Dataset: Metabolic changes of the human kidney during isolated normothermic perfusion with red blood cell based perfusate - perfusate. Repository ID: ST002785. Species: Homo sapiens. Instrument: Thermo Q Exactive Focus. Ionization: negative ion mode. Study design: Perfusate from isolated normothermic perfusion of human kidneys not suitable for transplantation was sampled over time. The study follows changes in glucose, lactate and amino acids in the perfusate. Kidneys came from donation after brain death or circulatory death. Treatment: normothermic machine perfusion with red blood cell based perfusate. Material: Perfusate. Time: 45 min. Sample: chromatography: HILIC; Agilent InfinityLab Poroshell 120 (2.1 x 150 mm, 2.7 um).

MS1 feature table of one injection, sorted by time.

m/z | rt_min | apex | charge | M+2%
152.986 | 10.68 | 4.5e4 | - | -
158.993 | 10.68 | 3.3e4 | - | -
192.911 | 10.70 | 3.9e4 | - | -
189.013 | 10.70 | 3.7e4 | - | -
555.153 | 10.70 | 7.7e4 | - | -
142.979 | 10.70 | 6.4e4 | - | -
122.033 | 10.70 | 4.8e4 | - | -
230.039 | 10.70 | 3.4e4 | - | -
98.972 | 10.71 | 8.2e4 | - | -
195.906 | 10.71 | 1.3e5 | - | -
215.092 | 10.72 | 5.4e4 | - | -
219.087 | 10.72 | 4.2e4 | - | -
231.087 | 10.72 | 4.1e4 | - | -
290.037 | 10.73 | 4.1e4 | - | -
235.953 | 10.73 | 1.8e5 | - | -
404.104 | 10.73 | 9.3e4 | - | -
173.045 | 10.73 | 7.9e4 | - | -
233.103 | 10.73 | 5.2e4 | - | -
237.949 | 10.73 | 4.7e4 | - | -
122.033 | 10.73 | 4.7e4 | - | -
119.070 | 10.73 | 4.2e4 | - | -
250.104 | 10.73 | 3.0e4 | - | -
189.077 | 10.74 | 8.2e4 | - | -
143.035 | 10.74 | 7.5e4 | - | -
299.024 | 10.74 | 5.6e4 | - | -
249.986 | 10.74 | 4.1e4 | - | -
217.071 | 10.74 | 4.0e4 | - | -
248.989 | 10.74 | 3.4e4 | - | -
201.040 | 10.74 | 3.0e4 | - | -
292.115 | 10.75 | 5.3e4 | - | -
284.919 | 10.75 | 5.3e4 | - | -
203.092 | 10.75 | 4.3e4 | - | -
157.014 | 10.75 | 3.3e4 | - | -
203.056 | 10.75 | 1.3e5 | - | -
280.103 | 10.75 | 7.5e4 | - | -
263.113 | 10.75 | 5.6e4 | - | -
202.945 | 10.75 | 5.5e4 | - | -
190.018 | 10.75 | 3.9e4 | - | -
112.040 | 10.75 | 3.3e4 | - | -
229.108 | 10.75 | 2.9e4 | - | -
172.967 | 10.75 | 2.9e4 | - | -
165.040 | 10.76 | 2.7e5 | - | -
191.056 | 10.76 | 8.4e4 | - | -
355.088 | 10.76 | 7.7e4 | - | -
159.030 | 10.76 | 5.4e4 | - | -
187.024 | 10.76 | 5.1e4 | - | -
161.913 | 10.76 | 4.6e4 | - | -
249.098 | 10.76 | 3.9e4 | - | -
200.950 | 10.76 | 3.1e4 | - | -
258.062 | 10.76 | 3.0e4 | - | -
389.038 | 10.76 | 4.6e4 | - | -
281.027 | 10.76 | 3.1e4 | - | -
139.016 | 10.77 | 1.9e5 | - | -
218.067 | 10.77 | 6.4e4 | - | -
202.012 | 10.77 | 6.3e4 | - | -
125.900 | 10.77 | 3.0e4 | - | -
205.035 | 10.78 | 2.3e5 | 1 | -
175.024 | 10.78 | 1.5e5 | - | -
189.040 | 10.78 | 8.7e4 | - | -
202.072 | 10.78 | 7.7e4 | - | -
247.039 | 10.78 | 7.6e4 | - | -
240.000 | 10.78 | 4.0e4 | - | -
219.051 | 10.78 | 3.3e4 | - | -
307.140 | 10.78 | 2.9e4 | - | -
461.077 | 10.78 | 1.9e5 | - | -
191.019 | 10.78 | 1.7e5 | - | -
182.997 | 10.78 | 1.4e5 | - | -
238.941 | 10.78 | 1.0e5 | - | -
551.091 | 10.78 | 8.6e4 | 1 | -
460.080 | 10.78 | 6.0e4 | - | -
341.109 | 10.78 | 4.0e4 | - | -
666.170 | 10.78 | 3.0e4 | - | -
420.099 | 10.79 | 7.3e4 | - | -
161.009 | 10.79 | 6.9e4 | - | -
190.036 | 10.79 | 3.4e4 | - | -
195.992 | 10.79 | 2.9e4 | - | -
160.025 | 10.80 | 5.0e4 | - | -
138.970 | 10.80 | 1.3e5 | - | -
385.095 | 10.80 | 9.6e4 | 1 | -
168.981 | 10.80 | 9.2e4 | - | -
294.976 | 10.80 | 4.0e4 | - | -
462.079 | 10.80 | 3.8e4 | - | -
125.900 | 10.80 | 3.0e4 | - | -
207.014 | 10.81 | 6.4e4 | - | -
189.004 | 10.81 | 3.0e4 | - | -
481.083 | 10.82 | 3.6e4 | - | -
85.029 | 10.83 | 2.7e5 | - | -
561.147 | 10.83 | 2.4e5 | 1 | -
453.101 | 10.83 | 1.4e5 | 1 | -
553.161 | 10.83 | 9.9e4 | - | -
531.011 | 10.83 | 8.3e4 | - | -
560.151 | 10.83 | 5.7e4 | - | -
391.120 | 10.83 | 5.1e4 | - | -
543.105 | 10.83 | 4.2e4 | - | -
113.036 | 10.83 | 3.8e4 | - | -
455.035 | 10.83 | 3.5e4 | - | -
497.128 | 10.83 | 8.8e4 | - | -
357.289 | 10.84 | 3.4e4 | - | -
125.900 | 10.84 | 3.2e4 | - | -
533.009 | 10.85 | 8.4e4 | - | -
